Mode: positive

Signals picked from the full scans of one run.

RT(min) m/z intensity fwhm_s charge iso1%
4.06 618.072 3.7e1 3 - -
4.06 157.999 1.6e1 7 - -
4.08 787.218 3.3e1 6 - -
4.08 732.045 2.7e1 2 - -
4.09 377.036 8.1e0 3 - -
4.13 159.102 2.2e1 3 - -
4.13 114.967 1.2e1 4 - -
4.13 115.965 1.2e1 6 - -
4.15 592.610 3.4e1 4 - -
4.15 660.073 1.0e1 4 - -
4.15 169.981 8.5e0 4 - -
4.15 668.084 7.1e0 3 - -
4.16 619.078 5.4e1 3 1 24
4.16 1183.222 4.2e1 3 - -
4.16 1129.303 4.1e1 4 - -
4.16 445.117 1.6e1 3 - -
4.16 901.128 1.0e1 3 - -
4.17 587.138 4.5e1 3 - -
4.17 330.548 2.7e1 4 2 48
4.17 659.101 2.0e1 3 - -
4.17 584.127 1.2e1 3 - -
4.18 594.126 1.4e1 4 - -
4.18 145.933 1.0e1 4 - -
4.19 201.009 1.3e1 3 - -
4.19 181.049 3.4e1 3 - -
4.19 114.970 1.3e1 5 - -
4.19 185.988 1.1e1 3 - -
4.19 110.018 1.1e1 3 - -
4.20 182.981 1.2e1 6 - -
4.21 111.019 3.9e1 40 - -
4.23 102.091 2.6e1 23 - -
4.25 112.017 1.7e1 5 - -
4.29 449.112 3.7e1 5 - -
4.29 529.047 2.5e1 5 1 42
4.29 325.040 2.0e1 5 - -
4.29 158.002 1.2e1 7 - -
4.30 945.155 1.2e1 3 - -
4.30 112.952 7.1e0 3 - -
4.30 130.967 4.9e1 33 - -
4.31 577.157 3.2e1 4 - -
4.33 159.967 1.5e1 7 - -
4.34 186.956 3.5e1 9 - -
4.34 433.109 1.2e1 4 - -
4.36 115.966 1.6e1 5 - -
4.36 112.015 1.7e1 25 - -
4.36 110.018 1.6e1 4 - -
4.36 145.931 1.5e1 6 - -
4.37 182.971 1.7e1 4 - -
4.37 100.511 9.1e0 4 - -
4.39 810.106 3.7e1 4 - -
4.39 105.033 2.4e1 3 - -
4.39 197.080 2.4e1 4 - -
4.39 171.991 1.2e1 15 - -
4.40 758.656 1.0e1 3 - -
4.41 626.564 1.5e1 4 - -
4.41 143.964 7.1e0 3 - -
4.41 629.183 3.5e1 3 - -
4.41 624.748 1.8e1 4 - -
4.41 145.926 9.1e0 4 - -
4.41 139.965 8.6e0 5 - -
4.41 156.963 8.1e0 4 - -
4.41 100.505 7.9e0 3 - -
4.42 1302.267 3.5e1 3 - -
4.42 840.125 2.8e1 2 - -
4.44 130.970 4.5e1 8 - -
4.46 110.021 2.1e1 4 - -
4.46 100.511 1.0e1 3 - -
4.49 536.235 2.5e1 3 - -
4.49 737.062 1.5e1 4 - -
4.50 110.015 1.4e1 3 - -
4.51 158.002 1.3e1 6 - -
4.51 117.938 7.1e0 3 - -
4.52 114.971 1.4e1 14 - -
4.52 715.127 3.9e1 3 - -
4.53 685.153 3.5e1 4 - -
4.53 579.165 1.7e1 4 - -
4.53 100.507 1.2e1 8 - -
4.54 130.968 4.9e1 14 - -
4.54 142.958 7.1e0 3 - -
4.55 102.095 2.8e1 7 - -
4.57 139.025 9.1e0 4 - -
4.58 110.019 1.5e1 8 - -
4.59 787.213 4.1e1 2 - -
4.59 596.174 1.8e1 5 - -
4.60 112.960 1.4e1 9 - -
4.60 182.987 1.4e1 6 - -
4.61 186.957 3.7e1 21 - -
4.61 577.164 2.0e1 13 - -
4.61 607.136 7.1e0 2 - -
4.62 111.985 2.0e1 9 - -
4.63 102.090 2.9e1 16 - -
4.64 437.989 1.5e1 3 - -
4.64 115.963 1.3e1 5 - -
4.65 323.127 4.6e1 3 - -
4.66 358.139 5.0e1 3 - -
4.66 593.150 4.9e1 4 - -
4.66 538.234 3.8e1 4 - -
4.66 609.182 2.0e1 4 - -
4.66 137.061 1.7e1 3 - -
4.66 539.230 1.3e1 4 - -
4.67 158.001 1.2e1 4 - -
4.68 185.985 1.4e1 4 - -
4.69 625.188 1.7e1 6 - -
4.69 159.964 1.1e1 4 - -
4.70 577.159 2.5e1 9 - -
4.70 154.996 2.1e1 5 - -
4.70 584.238 1.1e1 3 - -
4.71 149.950 6.7e0 8 - -
4.72 595.176 3.3e1 6 - -
4.73 112.019 1.6e1 10 - -
4.74 735.899 1.4e1 4 - -
4.74 100.509 1.3e1 6 - -
4.75 142.961 9.1e0 5 - -
4.77 143.953 8.1e0 2 - -
4.79 100.510 1.3e1 2 - -
4.80 169.981 1.4e1 4 - -
4.80 201.014 1.1e1 5 - -
4.81 112.015 2.0e1 6 - -
4.81 185.987 1.2e1 6 - -
4.84 165.055 2.4e1 2 - -
4.84 816.193 1.1e1 4 - -
4.85 854.145 4.8e1 3 - -
4.85 678.082 3.4e1 3 - -
4.85 117.953 7.1e0 4 - -
4.85 1594.328 2.4e1 4 - -
4.85 209.154 1.6e1 3 - -
4.85 158.006 1.1e1 4 - -
4.86 794.127 4.3e1 4 - -
4.86 177.055 4.2e1 5 - -
4.86 797.654 3.0e1 4 - -
4.86 1565.324 2.3e1 4 - -
4.87 809.140 2.1e1 3 - -
4.87 415.064 1.1e1 5 - -
4.87 112.954 7.1e0 3 - -
4.88 793.196 4.2e1 4 - -
4.88 648.073 2.8e1 6 - -
4.88 827.127 2.5e1 3 - -
4.90 625.182 1.5e1 5 - -
4.90 479.099 1.2e1 3 - -
4.90 385.132 5.3e1 3 - -
4.90 577.157 3.1e1 3 - -
4.90 169.976 1.2e1 5 - -
4.90 626.215 9.1e0 4 - -
4.92 102.092 2.4e1 5 - -
4.92 156.966 8.1e0 6 - -
4.94 301.075 1.9e1 3 - -
4.95 578.179 1.0e1 3 - -
4.96 186.953 3.3e1 3 - -
4.96 102.088 2.2e1 6 - -
4.96 114.968 1.3e1 6 - -
4.96 117.936 1.0e1 4 - -
4.96 567.165 2.0e1 2 - -
4.96 207.071 1.9e1 4 - -
4.96 495.131 1.0e1 5 - -
4.96 130.004 9.1e0 5 - -
4.97 110.019 2.3e1 7 - -
4.97 182.978 1.9e1 4 - -
4.97 355.111 1.2e1 5 - -
4.97 185.987 8.1e0 7 - -
4.98 130.965 5.1e1 10 - -
5.01 595.172 2.7e1 4 - -
5.01 145.931 1.3e1 8 - -
5.03 569.324 3.0e1 3 - -
5.03 701.163 1.2e1 5 - -
5.03 534.203 9.4e0 3 - -
5.05 609.187 4.0e1 4 - -
5.06 159.967 8.5e0 6 - -
5.06 185.990 8.1e0 4 - -
5.07 100.508 1.7e1 10 - -
5.07 182.986 1.4e1 4 - -
5.07 112.016 2.2e1 14 - -
5.08 111.019 5.1e1 43 - -
5.08 145.933 1.3e1 4 - -
5.09 112.965 1.5e1 5 - -
5.09 158.002 1.2e1 5 - -
5.09 102.014 7.1e0 8 - -
5.10 117.936 8.1e0 5 - -
5.12 110.018 1.8e1 13 - -
5.13 169.978 1.4e1 7 - -
5.14 787.214 2.5e1 4 - -
5.14 114.967 1.2e1 7 - -
5.14 185.984 8.1e0 3 - -
5.15 803.224 1.1e1 5 - -
5.16 594.264 2.1e1 6 - -
5.16 158.006 1.3e1 4 - -
5.16 130.006 6.8e0 5 - -
5.17 111.017 4.3e1 3 - -
5.17 236.936 9.1e0 4 - -
5.18 186.954 4.3e1 4 - -
5.18 112.015 2.5e1 9 - -
5.18 145.931 1.5e1 11 - -
5.18 115.966 1.9e1 15 - -
5.19 114.972 1.2e1 8 - -
5.19 201.015 9.1e0 7 - -
5.20 112.959 1.1e1 4 - -
5.23 123.042 9.0e0 3 - -
5.24 100.507 1.0e1 7 - -
5.25 155.001 3.1e1 4 - -
5.26 149.022 1.4e1 4 - -
5.26 143.954 1.2e1 4 - -
